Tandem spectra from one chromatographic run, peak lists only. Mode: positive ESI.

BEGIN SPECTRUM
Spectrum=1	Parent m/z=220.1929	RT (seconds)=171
             mass/charge    RelativeIntensity [%]
=================================================
                 202.097                      100
                 161.116                       37
                 178.107                       11
                 191.046                        9
                 200.968                        9
                 163.146                        5
                 201.175                        5
                 206.897                        3
                 203.107                        3
                 159.178                        3
END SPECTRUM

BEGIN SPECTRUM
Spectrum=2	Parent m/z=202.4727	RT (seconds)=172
             mass/charge    RelativeIntensity [%]
=================================================
                 160.057                      100
                 179.951                       55
                 182.995                       42
                 159.069                       42
                 119.125                       40
                 181.147                       33
                 200.846                       32
END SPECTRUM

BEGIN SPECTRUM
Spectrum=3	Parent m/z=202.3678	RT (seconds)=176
             mass/charge    RelativeIntensity [%]
=================================================
                 154.031                      100
                 190.991                       90
                 173.147                       66
                 158.964                       61
                 115.084                       53
                 159.972                       49
                 182.866                       39
                 177.900                       33
END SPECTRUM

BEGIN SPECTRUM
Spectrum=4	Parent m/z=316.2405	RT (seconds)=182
             mass/charge    RelativeIntensity [%]
=================================================
                 102.118                      100
                 297.054                       24
                 123.137                       20
                 216.043                       12
                 207.042                       11
                 203.094                       10
                 296.059                       10
                 291.704                        9
                 254.989                        9
                 256.875                        8
END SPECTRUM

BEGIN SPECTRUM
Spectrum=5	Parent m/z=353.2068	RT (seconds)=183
             mass/charge    RelativeIntensity [%]
=================================================
                 307.094                      100
                 219.025                       18
                 334.100                       13
                 335.124                        6
                 308.129                        6
                 220.105                        5
                 333.101                        4
                 293.080                        4
                 338.008                        3
                 255.056                        3
END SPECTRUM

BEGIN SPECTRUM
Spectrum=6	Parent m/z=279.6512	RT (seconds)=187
             mass/charge    RelativeIntensity [%]
=================================================
                 219.069                      100
                 220.006                       80
                 208.126                       60
                 209.124                       34
                 261.117                       30
                 260.098                       23
                 181.188                       23
                 263.989                       20
                 180.072                       19
                 249.742                       17
END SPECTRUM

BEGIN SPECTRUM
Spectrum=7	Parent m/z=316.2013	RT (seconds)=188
             mass/charge    RelativeIntensity [%]
=================================================
                 297.078                      100
                 298.052                       70
                 299.131                       69
                 286.176                       62
                 296.089                       53
                 202.932                       50
                 259.120                       44
                 240.271                       43
                 287.068                       42
                 278.925                       39
END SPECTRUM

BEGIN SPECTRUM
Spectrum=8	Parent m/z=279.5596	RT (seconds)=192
             mass/charge    RelativeIntensity [%]
=================================================
                 219.003                      100
                 208.068                       70
                 261.076                       44
                 234.082                       30
                 209.103                       30
                 219.986                       28
                 250.071                       26
                 263.220                       26
                 178.033                       24
                 247.262                       23
END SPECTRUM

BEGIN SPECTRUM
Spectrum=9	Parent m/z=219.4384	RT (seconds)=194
             mass/charge    RelativeIntensity [%]
=================================================
                 189.055                      100
                 115.049                       79
                 191.013                       73
                 201.078                       68
                 199.143                       66
                 210.866                       58
                 171.088                       56
                 121.069                       50
                 206.069                       46
                 176.022                       41
END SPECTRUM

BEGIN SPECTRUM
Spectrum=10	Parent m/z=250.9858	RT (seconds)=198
             mass/charge    RelativeIntensity [%]
=================================================
                 233.084                      100
                 215.015                       49
                 232.052                       39
                 173.048                       20
                 231.038                       11
                 187.106                        9
                 221.131                        8
                 248.848                        6
                 236.020                        5
                 191.012                        5
END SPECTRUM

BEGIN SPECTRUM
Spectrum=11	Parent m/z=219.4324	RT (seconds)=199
             mass/charge    RelativeIntensity [%]
=================================================
                 191.013                      100
                 147.017                       57
                 198.966                       55
                 109.135                       49
                 201.161                       42
                 203.071                       39
                 111.054                       35
                 214.116                       34
                 199.122                       34
                 204.990                       33
END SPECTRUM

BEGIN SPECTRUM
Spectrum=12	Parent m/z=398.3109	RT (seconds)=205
             mass/charge    RelativeIntensity [%]
=================================================
                 307.129                      100
                 236.009                       44
                 379.084                       33
                 264.095                       30
                 380.025                       29
                 363.184                       28
                 308.217                       25
                 310.152                       22
                 380.243                       22
                 381.016                       19
END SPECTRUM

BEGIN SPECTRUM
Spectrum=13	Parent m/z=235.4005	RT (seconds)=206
             mass/charge    RelativeIntensity [%]
=================================================
                 219.028                      100
                 175.107                       98
                 189.931                       72
                 159.171                       64
                 217.128                       62
                 202.967                       59
                 189.162                       50
                 191.090                       40
                 207.052                       40
                 219.931                       37
END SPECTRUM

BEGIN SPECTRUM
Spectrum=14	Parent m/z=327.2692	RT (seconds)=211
             mass/charge    RelativeIntensity [%]
=================================================
                 133.023                      100
                 236.042                       36
                 283.168                       31
                 309.114                       28
                 307.138                       23
                 308.035                       19
                 229.171                       17
                 177.022                       15
                 295.198                       14
                 305.806                       14
END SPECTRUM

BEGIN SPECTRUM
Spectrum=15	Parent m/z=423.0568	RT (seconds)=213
             mass/charge    RelativeIntensity [%]
=================================================
                 361.110                      100
                 404.984                       76
                 376.989                       71
                 403.920                       70
                 403.157                       67
                 379.136                       54
                 378.021                       53
                 406.160                       47
                 385.950                       45
                 372.995                       42
END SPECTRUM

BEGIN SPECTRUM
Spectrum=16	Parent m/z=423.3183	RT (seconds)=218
             mass/charge    RelativeIntensity [%]
=================================================
                 404.191                      100
                 405.152                       98
                 359.108                       94
                 363.029                       80
                 403.404                       79
                 367.748                       74
                 392.084                       73
                 351.215                       61
                 332.147                       59
                 407.090                       59
END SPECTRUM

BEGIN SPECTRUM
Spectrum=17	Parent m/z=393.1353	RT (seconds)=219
             mass/charge    RelativeIntensity [%]
=================================================
                 268.122                      100
                 148.998                       90
                 375.120                       82
                 374.148                       72
                 376.256                       66
                 372.987                       58
                 279.179                       56
                 278.868                       52
                 267.265                       52
                 309.208                       50
END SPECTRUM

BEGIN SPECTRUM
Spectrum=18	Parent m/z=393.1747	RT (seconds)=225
             mass/charge    RelativeIntensity [%]
=================================================
                 279.076                      100
                 149.013                       95
                 374.148                       77
                 373.113                       73
                 268.149                       68
                 375.081                       62
                 376.221                       37
                 377.777                       34
                 364.917                       32
                 349.122                       32
END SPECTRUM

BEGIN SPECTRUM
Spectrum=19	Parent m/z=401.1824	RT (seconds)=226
             mass/charge    RelativeIntensity [%]
=================================================
                 383.185                      100
                 385.141                       87
                 229.137                       75
                 381.147                       73
                 133.122                       70
                 382.128                       52
                 295.146                       42
                 145.130                       38
                 365.018                       38
                 195.052                       34
END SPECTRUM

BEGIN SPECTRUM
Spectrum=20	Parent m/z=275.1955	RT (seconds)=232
             mass/charge    RelativeIntensity [%]
=================================================
                 200.111                      100
                 243.115                       77
                 182.120                       74
                 225.076                       43
                 165.053                       32
                 164.106                       31
                 141.095                       25
                 208.033                       23
                 256.094                       15
                 137.021                       15
END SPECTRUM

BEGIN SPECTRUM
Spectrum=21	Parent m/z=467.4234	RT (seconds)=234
             mass/charge    RelativeIntensity [%]
=================================================
                 451.242                      100
                 423.159                       99
                 334.127                       83
                 448.148                       62
                 355.957                       60
                 353.991                       55
                 410.764                       54
                 450.194                       48
                 430.871                       47
                 374.975                       44
END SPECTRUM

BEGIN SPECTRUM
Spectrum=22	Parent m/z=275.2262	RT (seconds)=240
             mass/charge    RelativeIntensity [%]
=================================================
                 144.074                      100
                 255.089                       84
                 256.000                       54
                 245.074                       41
                 257.991                       34
                 257.080                       34
                 256.180                       32
                 200.149                       22
                 261.065                       22
                 243.062                       21
END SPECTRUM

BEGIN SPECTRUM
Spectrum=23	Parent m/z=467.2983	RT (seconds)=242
             mass/charge    RelativeIntensity [%]
=================================================
                 429.947                      100
                 406.193                       94
                 423.159                       90
                 450.151                       80
                 334.097                       73
                 448.950                       72
                 448.037                       63
                 424.055                       61
                 433.012                       60
                 332.055                       49
END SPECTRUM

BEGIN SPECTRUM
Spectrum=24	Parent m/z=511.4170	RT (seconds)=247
             mass/charge    RelativeIntensity [%]
=================================================
                 467.181                      100
                 503.764                       46
                 474.014                       41
                 502.350                       40
                 465.033                       24
                 463.820                       23
                 318.950                       20
                 492.056                       19
                 493.092                       19
                 476.103                       18
END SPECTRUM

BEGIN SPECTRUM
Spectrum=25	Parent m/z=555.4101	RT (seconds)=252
             mass/charge    RelativeIntensity [%]
=================================================
                 511.280                      100
                 491.228                       75
                 467.325                       44
                 527.942                       38
                 493.400                       34
                 537.400                       27
                 513.057                       27
                 491.461                       24
                 535.147                       24
                 538.183                       22
END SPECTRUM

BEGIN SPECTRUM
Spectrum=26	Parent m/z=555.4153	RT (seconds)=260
             mass/charge    RelativeIntensity [%]
=================================================
                 536.967                      100
                 537.218                       91
                 545.801                       81
                 539.129                       75
                 547.593                       62
                 538.033                       56
                 511.203                       56
                 525.029                       56
                 519.993                       52
                 528.835                       51
END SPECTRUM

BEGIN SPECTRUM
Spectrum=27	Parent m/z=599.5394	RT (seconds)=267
             mass/charge    RelativeIntensity [%]
=================================================
                 555.210                      100
                 563.975                       57
                 563.071                       44
                 583.181                       42
                 571.299                       38
                 589.073                       36
                 562.022                       34
                 552.846                       32
                 588.428                       32
                 566.897                       32
END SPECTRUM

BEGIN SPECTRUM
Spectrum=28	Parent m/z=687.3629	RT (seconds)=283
             mass/charge    RelativeIntensity [%]
=================================================
                 668.285                      100
                 643.260                       69
                 669.224                       64
                 650.856                       57
                 642.483                       54
                 455.084                       49
                 658.792                       39
                 456.249                       38
                 641.195                       36
                 670.580                       32
END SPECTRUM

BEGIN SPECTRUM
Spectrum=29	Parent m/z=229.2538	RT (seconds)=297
             mass/charge    RelativeIntensity [%]
=================================================
                 208.888                      100
                 183.116                       94
                 185.990                       51
                 204.990                       49
                 219.991                       37
                 113.022                       35
                 184.834                       19
                 157.175                       12
                 199.864                       11
                 109.047                        5
END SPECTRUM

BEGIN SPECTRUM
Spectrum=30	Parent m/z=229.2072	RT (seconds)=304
             mass/charge    RelativeIntensity [%]
=================================================
                 182.969                      100
                 209.132                      100
                 169.904                       70
                 218.115                       46
                 219.064                       40
                 137.053                       37
                 181.070                       36
                 169.052                       34
                 183.152                       31
                 167.053                       27
END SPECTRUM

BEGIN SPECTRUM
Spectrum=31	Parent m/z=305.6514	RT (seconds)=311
             mass/charge    RelativeIntensity [%]
=================================================
                 274.996                      100
                 240.985                       19
                 286.120                        9
                 287.047                        7
                 247.019                        5
                 276.171                        5
                 277.027                        5
                 249.133                        4
                 287.770                        4
                 282.250                        4
END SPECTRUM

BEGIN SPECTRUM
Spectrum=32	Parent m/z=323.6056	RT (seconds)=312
             mass/charge    RelativeIntensity [%]
=================================================
                 304.954                      100
                 305.961                       34
                 307.207                       33
                 304.063                       28
                 290.040                       20
                 100.092                       18
                 305.238                       17
                 291.046                       14
                 279.055                       13
END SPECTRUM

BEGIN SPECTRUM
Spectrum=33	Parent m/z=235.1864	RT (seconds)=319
             mass/charge    RelativeIntensity [%]
=================================================
                 207.090                      100
                 191.114                       76
                 159.062                       32
                 217.128                       32
                 121.122                       30
                 220.001                       29
                 215.052                       25
                 163.143                       23
                 189.094                       21
                 177.089                       20
END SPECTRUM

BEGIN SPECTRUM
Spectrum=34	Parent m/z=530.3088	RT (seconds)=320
             mass/charge    RelativeIntensity [%]
=================================================
                 229.149                      100
                 376.255                       41
                 302.113                       39
                 512.219                       22
                 230.166                       18
                 513.201                       16
                 511.205                       16
                 403.204                       13
                 303.201                       12
                 377.211                       11
END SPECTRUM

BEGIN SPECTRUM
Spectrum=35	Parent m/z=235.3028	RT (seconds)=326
             mass/charge    RelativeIntensity [%]
=================================================
                 207.055                      100
                 191.117                       97
                 189.080                       71
                 163.101                       62
                 220.059                       57
                 193.052                       51
                 217.141                       44
                 176.049                       28
                 159.046                       27
                 176.986                       25
END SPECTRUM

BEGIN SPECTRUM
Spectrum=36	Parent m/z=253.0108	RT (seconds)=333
             mass/charge    RelativeIntensity [%]
=================================================
                 235.065                      100
                 209.076                       28
                 233.113                       18
                 236.029                       10
                 191.107                        9
                 234.052                        7
                 133.116                        5
                 195.038                        5
                 177.017                        4
                 193.170                        4
END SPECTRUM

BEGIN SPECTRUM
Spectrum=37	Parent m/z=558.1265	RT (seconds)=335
             mass/charge    RelativeIntensity [%]
=================================================
                 539.144                      100
                 540.210                       76
                 360.111                       75
                 539.991                       62
                 232.110                       61
                 556.243                       61
                 534.724                       55
                 513.219                       55
                 541.076                       54
                 394.112                       47
END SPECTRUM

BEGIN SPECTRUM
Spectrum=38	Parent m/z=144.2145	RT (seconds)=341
             mass/charge    RelativeIntensity [%]
=================================================
                 141.445                      100
                 126.032                       64
                 113.897                       36
END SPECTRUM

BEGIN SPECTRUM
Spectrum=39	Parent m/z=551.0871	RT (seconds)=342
             mass/charge    RelativeIntensity [%]
=================================================
                 362.108                      100
                 417.955                       21
                 363.112                       17
                 418.236                       13
                 418.686                        4
                 419.098                        3
                 417.215                        3
                 385.198                        2
                 385.801                        2
                 361.238                        2
END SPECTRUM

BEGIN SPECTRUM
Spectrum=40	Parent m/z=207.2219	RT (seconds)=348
             mass/charge    RelativeIntensity [%]
=================================================
                 179.068                      100
                 175.039                       92
                 189.042                       45
                 149.060                       41
                 151.117                       16
                 164.068                       16
                 150.937                       15
                 192.008                       12
                 176.987                       10
                 133.048                        8
END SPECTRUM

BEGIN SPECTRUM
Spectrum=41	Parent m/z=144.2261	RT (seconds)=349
             mass/charge    RelativeIntensity [%]
=================================================
                 101.241                      100
                 132.834                       77
END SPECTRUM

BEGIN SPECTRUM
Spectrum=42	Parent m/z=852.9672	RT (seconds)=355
             mass/charge    RelativeIntensity [%]
=================================================
                 706.399                      100
                 707.404                       37
                 398.330                       21
                 708.423                       13
                 399.326                       10
                 560.346                        5
                 380.371                        2
                 816.953                        2
                 366.330                        2
                 561.361                        1
END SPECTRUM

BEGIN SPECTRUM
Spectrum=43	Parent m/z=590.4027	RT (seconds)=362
             mass/charge    RelativeIntensity [%]
=================================================
                 572.031                      100
                 510.071                       52
                 528.068                       45
                 554.024                       36
                 572.974                       21
                 555.064                       21
                 529.093                       17
                 511.031                       14
                 488.074                        7
                 573.966                        7
END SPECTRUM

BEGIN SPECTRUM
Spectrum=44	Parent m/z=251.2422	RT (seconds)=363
             mass/charge    RelativeIntensity [%]
=================================================
                 233.056                      100
                 221.075                       91
                 207.062                       19
                 207.216                        4
                 133.178                        2
                 179.116                        2
                 232.079                        1
                 178.054                        1
                 209.047                        1
                 191.147                        1
END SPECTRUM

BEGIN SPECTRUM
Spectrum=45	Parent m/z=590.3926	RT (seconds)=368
             mass/charge    RelativeIntensity [%]
=================================================
                 572.026                      100
                 510.067                       49
                 554.021                       47
                 528.076                       45
                 573.016                       35
                 511.086                       20
                 529.082                       18
                 554.989                       17
                 555.996                        6
                 530.091                        6
END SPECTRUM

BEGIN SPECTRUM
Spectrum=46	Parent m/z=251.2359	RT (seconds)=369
             mass/charge    RelativeIntensity [%]
=================================================
                 233.038                      100
                 221.053                       72
                 207.095                       21
                 177.045                        2
                 189.070                        2
                 191.049                        2
                 232.140                        2
                 205.026                        2
                 179.018                        1
                 209.034                        1
END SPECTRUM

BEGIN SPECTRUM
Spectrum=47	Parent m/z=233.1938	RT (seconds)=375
             mass/charge    RelativeIntensity [%]
=================================================
                 218.032                      100
                 205.056                       61
                 177.092                       52
                 191.017                       48
                 147.077                       16
                 175.054                       12
                 203.055                       10
                 161.086                        9
                 163.061                        8
                 214.942                        7
END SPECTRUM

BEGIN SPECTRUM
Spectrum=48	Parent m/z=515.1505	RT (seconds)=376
             mass/charge    RelativeIntensity [%]
=================================================
                 387.209                      100
                 388.176                       17
                 497.159                       15
                 495.174                       13
                 389.097                        7
                 498.195                        7
                 496.230                        7
                 251.041                        7
                 506.158                        6
                 499.183                        5
END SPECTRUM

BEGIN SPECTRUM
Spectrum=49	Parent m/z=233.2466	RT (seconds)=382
             mass/charge    RelativeIntensity [%]
=================================================
                 218.023                      100
                 191.039                       88
                 177.068                       77
                 204.974                       39
                 173.208                       21
                 215.016                       17
                 160.945                       15
                 205.253                       13
                 157.115                       11
                 191.990                        9
END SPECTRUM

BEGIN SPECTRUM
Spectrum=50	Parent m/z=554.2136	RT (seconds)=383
             mass/charge    RelativeIntensity [%]
=================================================
                 520.984                      100
                 537.030                       72
                 538.976                       55
                 536.002                       45
                 502.943                       43
                 521.961                       32
                 493.028                       24
                 538.084                       20
                 461.016                       17
                 474.970                       15
END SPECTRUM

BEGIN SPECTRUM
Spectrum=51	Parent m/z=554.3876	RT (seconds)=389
             mass/charge    RelativeIntensity [%]
=================================================
                 513.038                      100
                 511.037                       94
                 538.060                       81
                 442.141                       79
                 444.128                       61
                 537.109                       59
                 494.095                       44
                 512.058                       27
                 508.027                       26
                 495.082                       26
END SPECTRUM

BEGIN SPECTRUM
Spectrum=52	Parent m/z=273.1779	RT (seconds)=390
             mass/charge    RelativeIntensity [%]
=================================================
                 253.112                      100
                 229.006                       92
                 255.182                       43
                 260.241                       34
                 271.048                       30
                 254.035                       29
                 144.072                       26
                 191.077                       24
                 249.772                       23
END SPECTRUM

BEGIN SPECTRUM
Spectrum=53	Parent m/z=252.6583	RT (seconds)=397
             mass/charge    RelativeIntensity [%]
=================================================
                 233.028                      100
                 215.055                       46
                 191.059                       37
                 217.059                       34
                 234.025                       18
                 235.058                       16
                 205.092                       15
                 223.063                       13
                 207.053                       12
                 221.060                       11
END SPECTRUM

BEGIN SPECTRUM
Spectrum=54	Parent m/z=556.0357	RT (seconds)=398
             mass/charge    RelativeIntensity [%]
=================================================
                 511.039                      100
                 539.146                       56
                 538.052                       55
                 512.020                       51
                 493.994                       36
                 537.258                       34
                 495.112                       30
                 508.067                       26
                 519.189                       24
                 513.023                       24
END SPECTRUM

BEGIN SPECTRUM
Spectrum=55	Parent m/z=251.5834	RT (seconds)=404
             mass/charge    RelativeIntensity [%]
=================================================
                 233.045                      100
                 205.061                       39
                 177.064                       12
                 215.086                        8
                 234.115                        8
                 223.105                        4
                 221.082                        3
                 206.113                        3
                 207.056                        3
                 191.084                        1
END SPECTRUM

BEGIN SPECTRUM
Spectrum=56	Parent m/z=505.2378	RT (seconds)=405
             mass/charge    RelativeIntensity [%]
=================================================
                 487.180                      100
                 488.198                       47
                 469.218                       45
                 485.201                       40
                 489.252                       32
                 251.113                       25
                 486.152                       20
                 457.193                       17
                 470.199                       17
                 451.228                       14
END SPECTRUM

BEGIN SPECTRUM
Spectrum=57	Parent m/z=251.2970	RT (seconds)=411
             mass/charge    RelativeIntensity [%]
=================================================
                 233.033                      100
                 214.986                       68
                 205.013                       54
                 221.057                       34
                 232.088                       21
                 177.062                       10
                 234.076                       10
                 235.953                        9
                 207.124                        8
                 203.096                        7
END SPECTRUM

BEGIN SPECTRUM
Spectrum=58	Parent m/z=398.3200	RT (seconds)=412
             mass/charge    RelativeIntensity [%]
=================================================
                 379.169                      100
                 380.159                       36
                 356.989                       22
                 159.194                       20
                 368.654                       19
                 396.267                       19
                 339.211                       19
                 343.991                       18
                 253.146                       18
                 382.368                       17
END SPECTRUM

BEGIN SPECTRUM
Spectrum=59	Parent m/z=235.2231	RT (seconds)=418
             mass/charge    RelativeIntensity [%]
=================================================
                 207.062                      100
                 191.077                       69
                 220.050                       56
                 189.096                       38
                 217.030                       27
                 193.037                       19
                 163.165                       17
                 135.083                       13
                 165.097                       13
                 131.123                       13
END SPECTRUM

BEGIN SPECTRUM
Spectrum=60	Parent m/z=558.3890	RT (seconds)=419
             mass/charge    RelativeIntensity [%]
=================================================
                 515.073                      100
                 470.175                       55
                 496.152                       30
                 471.168                       30
                 516.117                       28
                 541.100                       22
                 497.167                       20
                 514.176                       15
                 517.362                       11
                 516.531                        9
END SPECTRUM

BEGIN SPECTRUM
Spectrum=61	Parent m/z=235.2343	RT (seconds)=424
             mass/charge    RelativeIntensity [%]
=================================================
                 207.054                      100
                 191.095                       67
                 220.027                       58
                 189.066                       47
                 217.025                       45
                 193.054                       45
                 165.044                       22
                 163.127                       18
                 159.074                       14
                 173.158                       13
END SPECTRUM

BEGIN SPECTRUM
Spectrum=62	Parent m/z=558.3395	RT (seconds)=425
             mass/charge    RelativeIntensity [%]
=================================================
                 515.078                      100
                 470.080                       80
                 471.101                       45
                 496.074                       43
                 497.073                       33
                 514.103                       27
                 518.480                       23
                 516.082                       22
                 472.117                       20
                 516.794                       19
END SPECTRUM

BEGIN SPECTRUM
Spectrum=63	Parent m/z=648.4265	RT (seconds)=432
             mass/charge    RelativeIntensity [%]
=================================================
                 391.932                      100
                 392.885                       34
                 364.912                       25
                 334.958                       22
                 361.924                       20
                 360.919                       12
                 362.921                       12
                 508.991                       11
                 333.835                       10
                 335.856                        9
END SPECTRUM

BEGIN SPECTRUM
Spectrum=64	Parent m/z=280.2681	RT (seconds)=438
             mass/charge    RelativeIntensity [%]
=================================================
                 180.048                      100
                 153.029                       17
                 182.081                       13
                 261.054                       11
                 218.967                       10
                 248.106                        8
                 262.105                        8
                 148.033                        8
                 181.065                        7
                 135.082                        6
END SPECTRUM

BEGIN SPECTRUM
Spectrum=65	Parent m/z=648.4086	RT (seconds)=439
             mass/charge    RelativeIntensity [%]
=================================================
                 630.207                      100
                 391.963                       84
                 589.164                       77
                 631.253                       65
                 629.124                       63
                 632.104                       57
                 392.992                       52
                 621.083                       49
                 364.917                       46
                 611.961                       46
END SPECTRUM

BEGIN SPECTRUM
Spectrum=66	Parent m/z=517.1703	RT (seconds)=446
             mass/charge    RelativeIntensity [%]
=================================================
                 499.268                      100
                 497.152                       84
                 498.250                       61
                 470.149                       54
                 455.211                       45
                 500.221                       42
                 454.194                       39
                 385.121                       33
                 437.216                       30
                 419.202                       27
END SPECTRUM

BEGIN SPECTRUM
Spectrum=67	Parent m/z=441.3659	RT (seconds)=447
             mass/charge    RelativeIntensity [%]
=================================================
                 423.258                      100
                 405.222                       48
                 421.209                       47
                 422.198                       39
                 424.285                       27
                 267.145                       21
                 283.171                       15
                 403.293                       13
                 393.243                       13
                 285.168                       12
END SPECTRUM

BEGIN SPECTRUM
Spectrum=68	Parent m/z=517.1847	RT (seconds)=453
             mass/charge    RelativeIntensity [%]
=================================================
                 499.219                      100
                 498.218                       63
                 393.119                       59
                 375.106                       53
                 253.097                       48
                 295.100                       44
                 357.137                       41
                 447.195                       39
                 500.201                       37
                 207.128                       36
END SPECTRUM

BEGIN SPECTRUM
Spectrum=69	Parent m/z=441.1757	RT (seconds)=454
             mass/charge    RelativeIntensity [%]
=================================================
                 423.268                      100
                 421.228                       89
                 405.228                       35
                 422.235                       29
                 424.266                       23
                 283.108                       15
                 267.147                       14
                 323.189                       14
                 281.111                       14
                 393.251                       14
END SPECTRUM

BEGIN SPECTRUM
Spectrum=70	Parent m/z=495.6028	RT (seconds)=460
             mass/charge    RelativeIntensity [%]
=================================================
                 387.211                      100
                 477.206                       16
                 388.226                       12
                 437.206                       11
                 317.105                       11
                 479.260                       10
                 476.166                        8
                 425.117                        5
                 478.113                        5
                 461.169                        5
END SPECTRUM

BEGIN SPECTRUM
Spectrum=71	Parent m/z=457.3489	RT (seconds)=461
             mass/charge    RelativeIntensity [%]
=================================================
                 439.246                      100
                 421.254                       45
                 437.313                       25
                 440.279                       25
                 438.300                       23
                 403.175                       14
                 422.231                       12
                 369.204                       11
                 419.242                       10
                 347.240                        9
END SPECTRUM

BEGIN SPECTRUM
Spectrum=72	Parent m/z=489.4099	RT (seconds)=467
             mass/charge    RelativeIntensity [%]
=================================================
                 471.262                      100
                 453.183                       42
                 419.157                       21
                 472.176                       21
                 329.130                       12
                 435.309                       10
                 454.161                        9
                 251.055                        9
                 399.173                        9
                 470.289                        7
END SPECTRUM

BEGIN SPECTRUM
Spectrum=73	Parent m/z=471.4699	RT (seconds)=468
             mass/charge    RelativeIntensity [%]
=================================================
                 453.234                      100
                 435.196                       41
                 455.225                       17
                 452.147                       15
                 355.193                       14
                 454.344                       13
                 454.074                       12
                 383.189                       12
                 417.216                       12
                 436.271                       12
END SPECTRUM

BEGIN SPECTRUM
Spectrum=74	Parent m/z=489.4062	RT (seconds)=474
             mass/charge    RelativeIntensity [%]
=================================================
                 471.199                      100
                 472.112                       40
                 470.197                       38
                 435.247                       34
                 452.219                       33
                 473.193                       30
                 425.184                       27
                 453.157                       26
                 407.248                       23
                 419.061                       22
END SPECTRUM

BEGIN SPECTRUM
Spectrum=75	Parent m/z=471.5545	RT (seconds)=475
             mass/charge    RelativeIntensity [%]
=================================================
                 453.215                      100
                 347.150                       43
                 435.226                       39
                 455.240                       36
                 454.277                       23
                 437.304                       23
                 452.246                       18
                 425.154                       16
                 357.092                       15
                 434.164                       14
END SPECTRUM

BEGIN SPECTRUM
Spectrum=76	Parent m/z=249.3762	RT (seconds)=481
             mass/charge    RelativeIntensity [%]
=================================================
                 231.014                      100
                 191.023                       94
                 207.035                       35
                 187.043                       17
                 221.054                       16
                 205.040                       16
                 203.055                       15
                 191.962                        2
                 232.165                        2
                 176.972                        1
END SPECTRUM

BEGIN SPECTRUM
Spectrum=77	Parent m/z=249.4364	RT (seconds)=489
             mass/charge    RelativeIntensity [%]
=================================================
                 190.988                      100
                 231.014                       89
                 187.066                       16
                 221.019                       16
                 204.994                       15
                 242.022                       15
                 207.030                       13
                 188.116                       11
                 177.053                       10
                 163.209                       10
END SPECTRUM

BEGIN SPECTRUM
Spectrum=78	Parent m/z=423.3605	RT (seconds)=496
             mass/charge    RelativeIntensity [%]
=================================================
                 405.215                      100
                 295.208                       81
                 369.110                       59
                 351.119                       45
                 404.230                       34
                 406.114                       33
                 332.261                       33
                 222.958                       31
                 353.050                       31
                 353.280                       30
END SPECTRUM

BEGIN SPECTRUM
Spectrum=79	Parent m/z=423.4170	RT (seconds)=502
             mass/charge    RelativeIntensity [%]
=================================================
                 405.274                      100
                 406.284                       31
                 404.176                       24
                 363.256                       20
                 227.099                       20
                 335.135                       17
                 351.184                       15
                 377.251                       12
                 283.127                       12
                 407.242                       12
END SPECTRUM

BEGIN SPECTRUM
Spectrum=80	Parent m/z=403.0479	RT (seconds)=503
             mass/charge    RelativeIntensity [%]
=================================================
                 359.167                      100
                 291.047                       32
                 360.165                       19
                 273.019                       10
                 385.186                       10
                 247.044                        6
                 292.050                        4
                 201.108                        3
                 245.134                        2
                 386.161                        2
END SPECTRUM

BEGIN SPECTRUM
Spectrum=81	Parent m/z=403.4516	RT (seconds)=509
             mass/charge    RelativeIntensity [%]
=================================================
                 359.177                      100
                 291.046                       41
                 360.149                       14
                 273.029                       14
                 385.152                       10
                 247.051                        7
                 292.038                        6
                 386.112                        4
                 361.075                        3
                 368.179                        3
END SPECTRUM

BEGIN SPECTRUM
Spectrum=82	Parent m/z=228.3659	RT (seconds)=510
             mass/charge    RelativeIntensity [%]
=================================================
                 209.115                      100
                 186.911                       68
                 171.162                       43
                 166.991                       33
                 135.009                       32
                 206.959                       30
                 186.146                       27
                 203.991                       27
                 139.008                       27
                 197.053                       26
END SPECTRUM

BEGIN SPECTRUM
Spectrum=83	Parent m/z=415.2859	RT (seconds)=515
             mass/charge    RelativeIntensity [%]
=================================================
                 119.137                      100
                 295.078                       30
                 397.187                       22
                 277.051                       17
                 133.097                       14
                 127.082                       10
                 279.088                        9
                 247.064                        7
                 258.984                        5
                 120.098                        5
END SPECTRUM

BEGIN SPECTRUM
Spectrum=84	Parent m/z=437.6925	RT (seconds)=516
             mass/charge    RelativeIntensity [%]
=================================================
                 303.071                      100
                 367.058                       16
                 304.050                       12
                 300.029                       10
                 407.114                        9
                 417.208                        7
                 421.196                        6
                 419.263                        6
                 232.991                        5
                 418.202                        5
END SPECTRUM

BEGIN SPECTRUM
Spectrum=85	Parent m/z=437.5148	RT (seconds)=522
             mass/charge    RelativeIntensity [%]
=================================================
                 303.099                      100
                 407.181                       32
                 377.126                       22
                 420.236                       20
                 390.161                       19
                 419.249                       18
                 421.201                       15
                 283.063                       13
                 367.197                       13
                 418.155                       13
END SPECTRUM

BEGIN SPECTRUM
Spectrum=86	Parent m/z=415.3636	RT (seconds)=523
             mass/charge    RelativeIntensity [%]
=================================================
                 119.090                      100
                 295.105                       25
                 397.160                       15
                 133.085                       11
                 127.031                       10
                 120.087                        7
                 277.027                        5
                 247.024                        5
                 396.359                        5
                 277.220                        5
END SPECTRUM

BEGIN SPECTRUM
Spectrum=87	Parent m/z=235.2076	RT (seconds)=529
             mass/charge    RelativeIntensity [%]
=================================================
                 189.104                      100
                 217.043                       86
                 191.079                       50
                 193.057                       34
                 173.061                       22
                 163.142                       21
                 159.047                       17
                 176.111                       16
                 149.037                       15
                 137.078                       12
END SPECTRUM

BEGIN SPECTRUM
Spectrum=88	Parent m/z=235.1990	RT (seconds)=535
             mass/charge    RelativeIntensity [%]
=================================================
                 217.049                      100
                 189.048                       87
                 191.080                       73
                 159.048                       37
                 192.013                       32
                 173.095                       31
                 193.051                       29
                 149.121                       20
                 163.146                       19
                 205.019                       17
END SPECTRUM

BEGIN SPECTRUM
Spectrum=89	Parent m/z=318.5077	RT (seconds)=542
             mass/charge    RelativeIntensity [%]
=================================================
                 300.271                      100
                 282.274                       55
                 301.319                       13
                 283.270                       12
                 265.274                       10
                 270.255                        5
                 264.297                        3
                 271.290                        2
                 252.194                        2
                 266.179                        2
END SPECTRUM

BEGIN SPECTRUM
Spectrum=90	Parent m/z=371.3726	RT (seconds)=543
             mass/charge    RelativeIntensity [%]
=================================================
                 235.078                      100
                 236.066                       16
                 268.224                       10
                 330.031                        3
                 354.112                        3
                 353.081                        2
                 352.233                        2
                 328.241                        2
                 258.862                        2
                 336.202                        2
END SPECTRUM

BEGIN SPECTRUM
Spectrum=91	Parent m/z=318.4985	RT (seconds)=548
             mass/charge    RelativeIntensity [%]
=================================================
                 300.291                      100
                 282.294                       66
                 301.267                       11
                 219.022                        7
                 265.243                        6
                 270.221                        4
                 283.289                        4
                 299.199                        3
                 253.254                        2
                 294.827                        2
END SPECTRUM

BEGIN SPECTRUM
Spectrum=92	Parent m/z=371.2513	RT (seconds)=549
             mass/charge    RelativeIntensity [%]
=================================================
                 235.060                      100
                 268.286                       11
                 236.077                        5
                 351.242                        4
                 330.058                        4
                 352.189                        3
                 353.137                        2
                 309.080                        2
                 325.168                        2
                 199.104                        2
END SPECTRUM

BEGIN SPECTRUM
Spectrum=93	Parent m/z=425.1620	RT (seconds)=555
             mass/charge    RelativeIntensity [%]
=================================================
                 407.295                      100
                 269.139                       58
                 408.284                       36
                 405.217                       33
                 396.284                       31
                 211.125                       28
                 267.177                       22
                 395.333                       20
                 379.262                       18
                 265.219                       16
END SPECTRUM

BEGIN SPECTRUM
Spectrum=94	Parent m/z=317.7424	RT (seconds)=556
             mass/charge    RelativeIntensity [%]
=================================================
                 300.285                      100
                 282.278                       61
                 219.039                       34
                 299.161                       15
                 257.051                        7
                 255.243                        7
                 281.104                        6
                 245.045                        6
                 270.328                        5
                 309.116                        5
END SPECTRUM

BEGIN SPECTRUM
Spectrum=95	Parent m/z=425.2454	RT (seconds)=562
             mass/charge    RelativeIntensity [%]
=================================================
                 407.247                      100
                 405.276                       94
                 406.298                       42
                 269.204                       28
                 408.245                       25
                 285.209                       23
                 325.209                       21
                 337.207                       17
                 283.128                       17
                 299.160                       16
END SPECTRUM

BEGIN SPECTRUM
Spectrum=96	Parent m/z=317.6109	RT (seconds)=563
             mass/charge    RelativeIntensity [%]
=================================================
                 300.308                      100
                 282.238                       79
                 298.264                       53
                 299.290                       33
                 316.057                       27
                 219.015                       26
                 294.929                       17
                 220.104                       15
                 106.137                       15
                 270.278                       13
END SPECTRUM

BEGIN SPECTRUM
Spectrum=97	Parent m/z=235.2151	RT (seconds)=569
             mass/charge    RelativeIntensity [%]
=================================================
                 189.064                      100
                 217.032                       88
                 191.084                       62
                 193.118                       37
                 173.093                       32
                 192.084                       18
                 159.137                       18
                 175.049                       11
                 131.132                       10
                 163.126                       10
END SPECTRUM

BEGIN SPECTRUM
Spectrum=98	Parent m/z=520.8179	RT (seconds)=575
             mass/charge    RelativeIntensity [%]
=================================================
                 184.049                      100
                 502.290                       76
                 507.042                       25
                 503.260                       16
                 508.116                        8
                 504.371                        3
                 185.030                        3
                 505.000                        2
                 506.035                        2
                 463.148                        1
END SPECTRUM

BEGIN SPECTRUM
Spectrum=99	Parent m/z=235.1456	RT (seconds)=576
             mass/charge    RelativeIntensity [%]
=================================================
                 191.074                      100
                 189.082                       70
                 217.064                       58
                 173.144                       42
                 192.044                       31
                 159.099                       26
                 163.117                       23
                 176.946                       22
                 147.070                       17
                 135.061                       15
END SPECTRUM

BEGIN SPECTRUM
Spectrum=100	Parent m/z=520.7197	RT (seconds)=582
             mass/charge    RelativeIntensity [%]
=================================================
                 507.015                      100
                 502.315                       24
                 184.077                       24
                 507.989                       20
                 463.049                        8
                 479.034                        7
                 365.165                        6
                 315.157                        6
                 503.364                        6
                 505.041                        5
END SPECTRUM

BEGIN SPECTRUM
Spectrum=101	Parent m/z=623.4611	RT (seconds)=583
             mass/charge    RelativeIntensity [%]
=================================================
                 551.159                      100
                 569.166                       95
                 423.206                       87
                 495.179                       69
                 369.123                       49
                 477.206                       35
                 565.107                       33
                 605.299                       29
                 552.202                       21
                 604.298                       19
END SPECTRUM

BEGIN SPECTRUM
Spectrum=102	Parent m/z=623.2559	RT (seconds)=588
             mass/charge    RelativeIntensity [%]
=================================================
                 621.373                      100
                 349.107                       47
                 419.195                       30
                 469.145                       25
                 522.057                       14
                 523.062                        6
                 569.206                        6
                 423.187                        5
                 299.169                        5
                 551.155                        4
END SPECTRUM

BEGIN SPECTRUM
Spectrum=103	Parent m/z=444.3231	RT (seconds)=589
             mass/charge    RelativeIntensity [%]
=================================================
                 426.321                      100
                 188.116                       89
                 425.248                       83
                 427.280                       35
                 424.272                       31
                 407.210                       25
                 301.203                       20
                 186.087                       20
                 408.318                       14
                 397.241                       10
END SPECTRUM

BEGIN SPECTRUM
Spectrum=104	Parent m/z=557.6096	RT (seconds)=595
             mass/charge    RelativeIntensity [%]
=================================================
                 521.420                      100
                 539.408                       92
                 540.391                       51
                 522.386                       31
                 503.387                       20
                 433.327                       12
                 349.277                       11
                 279.181                       10
                 423.487                       10
                 437.262                       10
END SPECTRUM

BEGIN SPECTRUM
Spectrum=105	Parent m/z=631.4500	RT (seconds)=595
             mass/charge    RelativeIntensity [%]
=================================================
                 613.267                      100
                 595.328                       77
                 335.124                       30
                 596.237                       28
                 614.310                       26
                 353.144                        8
                 615.225                        6
                 612.386                        6
                 365.763                        5
                 613.921                        5
END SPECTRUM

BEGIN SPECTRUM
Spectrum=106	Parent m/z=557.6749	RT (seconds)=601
             mass/charge    RelativeIntensity [%]
=================================================
                 353.152                      100
                 538.270                       75
                 539.297                       65
                 540.333                       46
                 541.320                       34
                 327.245                       17
                 504.582                       12
                 318.152                       11
                 538.577                       11
                 517.118                       10
END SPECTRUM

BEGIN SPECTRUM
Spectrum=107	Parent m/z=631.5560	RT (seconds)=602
             mass/charge    RelativeIntensity [%]
=================================================
                 613.402                      100
                 612.366                       70
                 614.315                       70
                 484.393                       53
                 612.033                       37
                 615.185                       29
                 596.227                       29
                 595.216                       21
                 597.282                       21
                 459.235                       20
END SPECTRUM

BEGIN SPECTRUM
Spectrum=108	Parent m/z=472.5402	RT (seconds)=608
             mass/charge    RelativeIntensity [%]
=================================================
                 216.136                      100
                 454.358                       41
                 198.112                       21
                 217.138                       16
                 455.230                       11
                 300.230                       10
                 436.411                       10
                 199.064                        7
                 455.465                        5
                 389.929                        4
END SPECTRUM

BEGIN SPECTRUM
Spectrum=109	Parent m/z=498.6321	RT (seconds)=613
             mass/charge    RelativeIntensity [%]
=================================================
                 480.389                      100
                 481.334                       29
                 204.064                       16
                 479.351                       11
                 236.177                        7
                 482.366                        4
                 189.059                        3
                 205.062                        2
                 184.093                        2
                 478.376                        2
END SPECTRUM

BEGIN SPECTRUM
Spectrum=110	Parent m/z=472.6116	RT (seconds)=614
             mass/charge    RelativeIntensity [%]
=================================================
                 216.132                      100
                 454.388                       53
                 455.299                       25
                 453.330                       21
                 198.117                       16
                 427.224                       16
                 456.295                       13
                 301.234                        9
                 217.190                        9
                 300.236                        8
END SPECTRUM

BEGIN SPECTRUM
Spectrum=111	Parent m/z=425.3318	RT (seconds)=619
             mass/charge    RelativeIntensity [%]
=================================================
                 407.264                      100
                 367.953                       93
                 405.255                       85
                 283.187                       63
                 339.956                       59
                 406.288                       40
                 408.322                       37
                 379.212                       29
                 377.293                       27
                 149.050                       24
END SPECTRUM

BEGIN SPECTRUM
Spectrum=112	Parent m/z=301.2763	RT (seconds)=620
             mass/charge    RelativeIntensity [%]
=================================================
                 245.046                      100
                 170.970                       15
                 257.059                       10
                 298.361                        7
                 282.197                        7
                 270.141                        6
                 281.134                        5
                 246.067                        5
                 281.961                        4
                 189.094                        4
END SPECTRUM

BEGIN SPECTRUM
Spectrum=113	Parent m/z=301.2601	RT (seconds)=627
             mass/charge    RelativeIntensity [%]
=================================================
                 245.047                      100
                 283.193                       71
                 282.268                       66
                 281.240                       44
                 270.281                       32
                 219.960                       25
                 264.263                       21
                 218.971                       20
                 190.928                       17
                 187.063                       13
END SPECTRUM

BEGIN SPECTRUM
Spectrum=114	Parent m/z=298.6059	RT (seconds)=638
             mass/charge    RelativeIntensity [%]
=================================================
                 279.181                      100
                 279.331                       55
                 280.179                       11
                 269.021                        9
                 163.116                        5
                 229.146                        4
                 169.130                        4
                 243.271                        3
END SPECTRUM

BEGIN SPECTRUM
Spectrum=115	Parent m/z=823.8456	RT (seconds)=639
             mass/charge    RelativeIntensity [%]
=================================================
                 623.243                      100
                 769.275                       56
                 751.327                       48
                 569.190                       44
                 677.315                       39
                 624.189                       28
                 695.306                       27
                 423.148                       25
                 770.350                       21
                 752.284                       20
END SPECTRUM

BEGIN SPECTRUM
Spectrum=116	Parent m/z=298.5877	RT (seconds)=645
             mass/charge    RelativeIntensity [%]
=================================================
                 183.105                      100
                 279.176                       83
                 280.170                       27
                 184.107                        8
                 261.237                        6
                 281.045                        5
                 278.728                        4
                 251.221                        4
                 261.041                        4
                 182.178                        3
END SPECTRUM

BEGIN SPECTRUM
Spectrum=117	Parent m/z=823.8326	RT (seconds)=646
             mass/charge    RelativeIntensity [%]
=================================================
                 623.246                      100
                 769.309                       70
                 569.239                       69
                 751.310                       67
                 423.154                       55
                 677.340                       55
                 804.408                       48
                 805.406                       43
                 806.363                       40
                 741.361                       34
END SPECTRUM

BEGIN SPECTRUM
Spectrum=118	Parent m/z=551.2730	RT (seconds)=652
             mass/charge    RelativeIntensity [%]
=================================================
                 465.191                      100
                 425.172                       86
                 287.167                       40
                 466.138                       23
                 271.150                       18
                 199.056                       17
                 426.162                       15
                 331.191                       12
                 303.084                       12
                 236.101                       12
END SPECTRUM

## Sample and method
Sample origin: Fungi
Mass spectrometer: amaZon X
Preparation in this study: Crude extracts of fungal strains in pure culture analysed by UPLC-ESI-MS/MS on an amaZon X ion trap.
Setting: root endosphere isolate
Material: crude extract of pure fungal culture
Method: UPLC-ESI-MS/MS, amaZon X
Data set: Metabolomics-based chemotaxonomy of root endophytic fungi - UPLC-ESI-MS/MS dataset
